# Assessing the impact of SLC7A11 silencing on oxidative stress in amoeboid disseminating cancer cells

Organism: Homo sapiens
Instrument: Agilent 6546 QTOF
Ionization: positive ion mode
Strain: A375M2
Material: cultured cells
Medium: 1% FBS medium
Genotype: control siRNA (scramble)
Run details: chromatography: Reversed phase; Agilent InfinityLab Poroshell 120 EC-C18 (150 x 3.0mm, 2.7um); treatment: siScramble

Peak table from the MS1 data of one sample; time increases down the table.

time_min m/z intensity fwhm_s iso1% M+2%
9.81 550.882 2.6e3 7 - -
9.81 496.802 2.6e3 34 - -
9.83 414.851 3.4e3 12 - -
9.83 764.796 3.2e3 28 - -
9.84 585.305 4.2e3 8 - -
9.84 226.897 4.0e3 42 - -
9.84 676.750 3.6e3 60 - -
9.84 868.689 2.5e3 38 - -
9.86 394.841 3.7e3 23 - -
9.86 808.748 3.5e3 39 - -
9.86 274.895 3.2e3 32 - -
9.86 846.701 3.1e3 24 - -
9.88 107.963 3.4e3 39 - -
9.88 332.886 3.1e3 76 - -
9.88 884.643 2.9e3 60 - -
9.88 802.746 2.9e3 15 - -
9.89 239.125 5.3e3 7 - -
9.89 413.850 3.4e3 74 - -
9.89 550.875 3.3e3 16 - -
9.89 590.808 3.3e3 19 - -
9.89 612.783 3.2e3 25 - -
9.89 808.759 2.9e3 7 - -
9.89 303.141 2.5e3 5 - -
9.91 868.680 3.1e3 60 - -
9.93 236.910 6.5e3 7 - -
9.93 664.719 4.8e3 67 - -
9.93 120.953 4.2e3 22 - -
9.93 394.876 3.4e3 7 - -
9.94 922.010 4.5e3 16 - -
9.94 518.785 3.5e3 7 - -
9.94 240.967 3.1e3 36 - -
9.94 332.856 2.9e3 36 - -
9.94 147.091 2.9e3 7 - -
9.94 392.885 2.6e3 31 - -
9.96 266.926 4.9e3 44 - -
9.96 414.852 3.2e3 12 - -
9.96 220.944 2.9e3 6 - -
9.98 507.240 4.3e3 5 - -
9.98 550.868 4.3e3 43 - -
9.98 218.116 3.4e3 6 - -
9.99 572.864 3.6e3 11 - -
9.99 629.333 3.5e3 10 - -
9.99 288.909 3.4e3 32 - -
9.99 444.799 2.7e3 72 - -
9.99 962.732 2.6e3 19 - -
10.01 764.793 4.0e3 8 - -
10.01 462.847 2.8e3 11 - -
10.03 572.856 4.5e3 111 - -
10.03 509.217 4.1e3 5 - -
10.03 375.904 3.1e3 84 - -
10.03 594.846 3.1e3 11 - -
10.03 1022.654 3.0e3 51 - -
10.03 524.816 2.9e3 21 - -
10.03 209.078 2.8e3 7 - -
10.04 201.101 5.2e3 136 - -
10.04 376.901 4.4e3 19 - -
10.04 416.835 4.2e3 167 - -
10.04 267.119 3.7e3 11 - -
10.04 852.713 3.4e3 73 - -
10.04 231.015 2.6e3 47 - -
10.06 394.868 3.1e3 10 - -
10.06 748.825 2.9e3 36 - -
10.06 786.753 2.7e3 9 - -
10.06 354.860 2.7e3 12 - -
10.08 698.726 2.7e3 17 - -
10.08 628.755 2.6e3 13 - -
10.09 453.341 4.8e3 5 - -
10.09 440.851 4.6e3 22 - -
10.09 802.719 3.3e3 8 - -
10.09 664.711 3.0e3 12 - -
10.09 236.885 3.0e3 12 - -
10.09 852.706 2.9e3 50 - -
10.09 742.808 2.5e3 42 - -
10.11 491.298 4.5e3 5 - -
10.11 642.742 3.8e3 11 - -
10.11 450.825 3.3e3 18 - -
10.11 314.842 2.7e3 12 - -
10.13 211.143 6.7e3 6 - -
10.13 673.360 4.1e3 7 - -
10.13 181.930 3.9e3 68 - -
10.13 616.827 3.1e3 26 - -
10.14 236.910 5.2e3 9 - -
10.14 477.229 3.3e3 4 - -
10.14 114.091 3.3e3 11 - -
10.14 608.764 2.6e3 26 - -
10.14 692.717 2.5e3 26 - -
10.16 114.091 5.0e3 13 - -
10.18 802.733 4.2e3 61 - -
10.18 612.789 3.2e3 16 - -
10.18 122.963 2.5e3 11 - -
10.19 654.773 4.2e3 25 - -
10.19 676.750 4.0e3 51 - -
10.19 304.873 3.9e3 27 - -
10.19 553.244 3.6e3 5 - -
10.19 978.702 3.3e3 9 - -
10.21 258.130 3.7e3 9 - -
10.21 370.187 3.1e3 9 - -
10.21 664.728 3.0e3 19 - -
10.21 612.784 2.7e3 60 - -
10.23 546.793 2.8e3 55 - -
10.23 717.383 2.5e3 9 - -
10.24 857.260 5.5e3 16 71 -
10.24 857.764 4.4e3 10 - -
10.24 418.868 4.3e3 10 - -
10.24 779.788 3.9e3 6 - -
10.24 314.878 3.4e3 28 - -
10.24 550.878 2.8e3 17 - -
10.24 1071.444 2.6e3 12 - -
10.24 1000.676 2.6e3 71 - -
10.24 857.170 2.6e3 16 - -
10.24 859.667 2.5e3 15 - -
10.26 779.609 6.4e3 14 - -
10.26 857.669 5.4e3 7 - -
10.26 1071.461 4.5e3 4 - -
10.26 779.879 4.3e3 8 - -
10.26 1071.578 3.8e3 13 - -
10.26 259.151 3.6e3 18 - -
10.26 780.760 3.6e3 16 - -
10.26 952.620 3.1e3 10 - -
10.26 862.665 2.8e3 8 - -
10.26 781.515 2.8e3 9 - -
10.28 779.429 5.3e3 7 - -
10.28 857.573 5.2e3 15 - -
10.28 648.761 4.8e3 6 - -
10.28 857.269 3.6e3 12 109 -
10.28 714.813 3.5e3 12 - -
10.28 779.887 3.5e3 7 - -
10.28 241.964 3.3e3 37 - -
10.28 714.559 3.0e3 7 - -
10.28 779.975 3.0e3 4 - -
10.28 952.509 2.9e3 8 - -
10.28 857.870 2.9e3 16 - -
10.28 959.962 2.9e3 53 - -
10.28 398.883 2.7e3 14 - -
10.28 955.295 2.6e3 8 - -
10.28 952.731 2.5e3 8 - -
10.29 779.335 6.0e3 7 - -
10.29 952.403 4.9e3 4 - -
10.29 748.815 3.8e3 37 - -
10.29 472.798 3.1e3 10 - -
10.29 298.882 2.8e3 24 - -
10.29 912.644 2.6e3 54 - -
10.31 857.565 4.9e3 9 - -
10.31 223.093 4.3e3 9 - -
10.31 216.921 3.8e3 48 - -
10.31 521.256 3.3e3 4 - -
10.31 779.789 3.1e3 7 - -
10.34 652.409 5.2e3 6 - -
10.34 197.923 5.1e3 41 - -
10.34 952.630 4.5e3 11 - -
10.34 952.849 3.5e3 8 - -
10.34 552.856 3.5e3 19 - -
10.34 569.314 3.2e3 26 - -
10.34 236.886 3.1e3 11 - -
10.34 288.909 3.0e3 11 - -
10.34 956.717 2.6e3 41 - -
10.36 484.824 2.8e3 55 - -
10.36 862.658 2.7e3 32 - -
10.38 984.719 2.7e3 25 - -
10.39 253.140 5.8e3 5 - -
10.39 766.776 3.0e3 9 - -
10.39 874.690 2.7e3 73 - -
10.39 257.976 2.7e3 5 - -
10.39 830.591 2.5e3 8 - -
10.41 786.758 3.3e3 9 - -
10.41 830.671 3.2e3 6 - -
10.41 840.673 3.2e3 68 - -
10.41 962.728 2.7e3 83 - -
10.41 714.723 2.6e3 10 - -
10.43 212.117 4.8e3 6 - -
10.43 852.720 2.8e3 25 - -
10.43 766.702 2.6e3 11 - -
10.43 770.795 2.6e3 51 - -
10.44 295.114 4.6e3 6 - -
10.44 670.734 4.3e3 121 - -
10.44 830.739 2.9e3 13 - -
10.44 1006.680 2.7e3 8 - -
10.46 808.749 4.5e3 38 - -
10.46 696.434 4.4e3 3 - -
10.46 393.208 3.9e3 34 - -
10.46 388.837 3.3e3 47 - -
10.46 128.019 3.0e3 11 - -
10.46 303.176 2.7e3 12 - -
10.46 1022.657 2.7e3 57 - -
10.46 786.781 2.5e3 8 - -
10.48 305.156 3.3e3 61 - -
10.48 237.108 3.3e3 5 - -
10.48 766.765 3.1e3 6 - -
10.48 943.232 3.1e3 9 - -
10.48 347.165 2.7e3 8 - -
10.49 671.343 5.4e3 6 - -
10.49 288.909 3.0e3 34 - -
10.49 884.651 2.7e3 34 - -
10.51 236.909 5.2e3 16 - -
10.51 830.722 3.4e3 23 - -
10.51 830.748 3.2e3 7 - -
10.51 919.705 2.6e3 13 - -
10.54 396.896 6.5e3 49 - -
10.54 912.639 3.0e3 23 - -
10.54 742.808 2.8e3 23 - -
10.54 797.411 2.6e3 6 - -
10.56 786.767 5.3e3 30 - -
10.56 225.902 3.9e3 20 - -
10.56 321.873 3.1e3 26 - -
10.56 340.845 2.9e3 22 - -
10.56 692.721 2.8e3 41 - -
10.56 845.155 2.7e3 8 - -
10.56 962.735 2.7e3 43 - -
10.56 853.941 2.6e3 11 - -
10.58 440.864 5.0e3 7 - -
10.58 198.962 3.8e3 17 - -
10.58 682.770 3.5e3 11 - -
10.58 298.881 3.5e3 10 - -
10.58 906.619 2.6e3 8 - -
10.59 802.732 4.6e3 73 - -
10.59 919.859 3.1e3 9 - -
10.59 797.278 3.0e3 12 - -
10.59 854.226 3.0e3 10 - -
10.59 775.426 2.6e3 12 - -
10.59 715.368 2.5e3 5 - -
10.61 472.791 4.9e3 123 - -
10.61 919.785 3.9e3 7 - -
10.61 352.935 3.8e3 22 - -
10.61 182.927 3.6e3 37 - -
10.61 834.998 3.4e3 7 - -
10.61 890.664 3.2e3 8 - -
10.61 978.701 2.9e3 21 - -
10.61 107.962 2.9e3 7 - -
10.63 435.218 2.8e3 5 - -
10.63 854.152 2.8e3 7 - -
10.63 748.824 2.6e3 19 - -
10.64 236.910 5.3e3 5 - -
10.64 198.917 3.9e3 49 - -
10.64 552.856 3.6e3 30 - -
10.64 252.873 3.0e3 64 - -
10.66 434.860 3.0e3 7 - -
10.66 840.669 2.8e3 4 - -
10.66 840.684 2.6e3 26 - -
10.68 789.441 5.7e3 4 - -
10.68 868.679 3.6e3 41 - -
10.69 642.748 2.7e3 8 - -
10.71 220.922 3.5e3 17 - -
10.71 375.905 3.2e3 48 - -
10.73 786.766 4.5e3 49 - -
10.73 824.715 4.2e3 43 - -
10.73 854.224 2.7e3 13 - -
10.73 241.964 2.5e3 19 - -
10.74 922.012 4.9e3 15 - -
10.74 764.786 4.9e3 68 - -
10.74 211.143 4.0e3 5 - -
10.74 198.911 3.8e3 21 - -
10.74 220.944 3.4e3 53 - -
10.74 962.727 3.2e3 33 - -
10.74 348.849 2.6e3 22 - -
10.76 428.229 5.1e3 5 - -
10.76 314.879 4.6e3 14 - -
10.76 594.847 3.1e3 6 - -
10.78 854.162 3.6e3 10 - -
10.78 884.640 3.0e3 11 - -
10.78 1008.634 2.5e3 8 - -
10.79 116.088 5.8e3 126 - -
10.79 106.948 2.6e3 13 - -
10.81 326.868 6.6e3 304 - -
10.81 266.221 6.1e3 4 - -
10.81 265.103 5.0e3 12 - -
10.81 462.841 4.7e3 119 - -
10.81 414.846 4.0e3 9 - -
10.81 818.707 3.5e3 12 - -
10.81 824.725 3.0e3 7 - -
10.81 394.871 2.9e3 6 - -
10.83 321.873 3.3e3 15 - -
10.83 912.644 3.2e3 32 - -
10.83 553.279 2.9e3 5 - -
10.83 332.831 2.7e3 8 - -
10.84 478.802 3.2e3 12 - -
10.84 1044.630 2.6e3 7 - -
10.86 830.722 4.2e3 22 - -
10.88 846.706 3.1e3 15 - -
10.89 420.856 3.8e3 35 - -
10.89 780.753 3.6e3 44 - -
10.89 616.822 3.5e3 69 - -
10.89 648.765 3.2e3 6 - -
10.89 612.784 3.1e3 18 - -
10.89 534.759 2.8e3 12 - -
10.91 394.856 3.7e3 12 - -
10.91 550.878 3.0e3 18 - -
10.91 546.795 2.7e3 16 - -
10.93 518.794 4.4e3 98 - -
10.94 676.754 3.6e3 20 - -
10.94 638.805 3.4e3 45 - -
10.94 376.905 3.2e3 12 - -
10.96 211.144 4.5e3 5 - -
10.96 642.738 4.0e3 74 - -
10.96 862.661 3.9e3 36 - -
10.96 670.740 3.2e3 5 - -
10.96 802.746 3.2e3 15 - -
10.96 896.666 2.9e3 13 - -
10.96 225.902 2.6e3 7 - -
10.98 922.004 5.5e3 128 - -
10.98 594.839 4.4e3 80 - -
10.98 940.748 3.3e3 11 - -
10.98 924.790 3.0e3 7 - -
10.99 748.821 2.8e3 13 - -
11.01 764.789 4.5e3 5 - -
11.01 228.924 3.7e3 13 - -
11.03 968.740 4.9e3 10 - -
11.03 1016.643 4.2e3 15 - -
11.03 968.490 4.1e3 7 - -
11.03 590.806 3.0e3 36 - -
11.04 1022.166 5.2e3 7 - -
11.04 968.424 4.7e3 12 - -
11.04 1022.058 4.6e3 6 105 -
11.04 920.055 4.4e3 9 - -
11.04 968.693 3.7e3 9 - -
11.04 968.754 3.5e3 10 - -
11.06 968.533 5.4e3 16 - -
11.06 968.477 3.9e3 12 - -
11.06 414.844 3.8e3 10 - -
11.08 1082.301 4.3e3 10 - -
11.08 968.595 4.3e3 9 - -
11.08 800.139 3.7e3 8 - -
11.09 920.114 5.8e3 5 - -
11.09 968.435 5.3e3 9 - -
11.09 572.858 4.5e3 98 - -
11.09 1023.512 4.0e3 7 80 -
11.09 852.712 3.5e3 35 - -
11.11 968.322 4.4e3 10 - -
11.11 920.253 4.3e3 5 - -
11.11 968.368 3.7e3 6 - -
11.11 1022.127 3.6e3 12 - -
11.13 1022.111 5.3e3 19 - -
11.13 919.860 4.8e3 8 - -
11.13 594.844 3.4e3 13 - -
11.13 676.757 3.0e3 7 - -
11.14 396.898 6.7e3 11 - -
11.14 1022.069 5.1e3 21 - -
11.14 968.584 4.3e3 23 - -
11.14 1082.362 4.2e3 12 - -
11.14 198.962 3.9e3 32 - -
11.14 1022.667 3.4e3 26 - -
11.14 1082.589 3.2e3 8 - -
11.16 396.887 6.6e3 18 - -
11.16 808.748 4.9e3 52 - -
11.16 1024.449 4.5e3 9 - -
11.16 1024.619 4.3e3 26 - -
11.18 970.634 4.0e3 8 - -
11.18 1044.646 3.8e3 19 - -
11.19 1022.347 5.0e3 13 - -
11.19 1029.115 4.2e3 12 - -
11.19 305.155 4.1e3 27 - -
11.19 922.359 3.8e3 8 - -
11.19 970.484 3.8e3 13 - -
11.19 970.534 3.5e3 8 - -
11.19 884.630 3.0e3 11 - -
11.21 271.151 5.4e3 7 - -
11.21 764.785 4.9e3 45 - -
11.21 611.321 4.6e3 4 - -
11.21 1022.291 3.9e3 8 - -
11.21 970.793 3.6e3 13 - -
11.23 1000.676 4.6e3 44 - -
11.23 824.718 3.5e3 11 - -
11.23 984.706 3.3e3 15 - -
11.24 317.192 4.4e3 14 - -
11.24 287.145 3.1e3 5 - -
11.24 1030.690 3.1e3 9 - -
11.26 1024.731 6.4e3 8 - -
11.28 1022.652 3.9e3 32 - -
11.28 266.926 3.7e3 14 - -
11.28 349.182 3.2e3 6 - -
11.29 105.953 4.9e3 89 - -
11.29 1006.681 3.5e3 10 - -
11.31 1024.565 3.6e3 9 - -
11.31 616.822 3.4e3 23 - -
11.33 981.054 3.2e3 7 - -
11.33 224.905 3.2e3 10 - -
11.34 396.886 5.8e3 14 - -
11.34 824.709 4.1e3 35 - -
11.34 928.561 2.8e3 12 - -
11.36 978.690 4.4e3 41 - -
11.38 215.920 3.5e3 32 - -
11.38 896.675 3.3e3 5 - -
11.39 295.150 3.1e3 10 - -
11.39 638.802 2.9e3 13 - -
11.41 648.745 5.1e3 15 - -
11.43 1022.339 5.9e3 10 - -
11.43 1115.092 5.1e3 4 - -
11.43 868.681 3.5e3 34 - -
11.43 393.208 3.3e3 27 - -
11.43 224.885 3.2e3 15 - -
11.44 377.037 5.1e3 4 - -
11.44 229.139 5.0e3 9 - -
11.44 200.900 4.2e3 21 - -
11.46 200.936 4.0e3 10 - -
11.46 217.103 3.5e3 25 - -
11.46 376.901 3.1e3 12 - -
11.46 1062.865 3.0e3 9 - -
11.46 225.902 2.9e3 5 - -
11.46 1028.677 2.9e3 8 - -
11.46 928.615 2.5e3 9 - -
11.48 824.717 4.0e3 18 - -
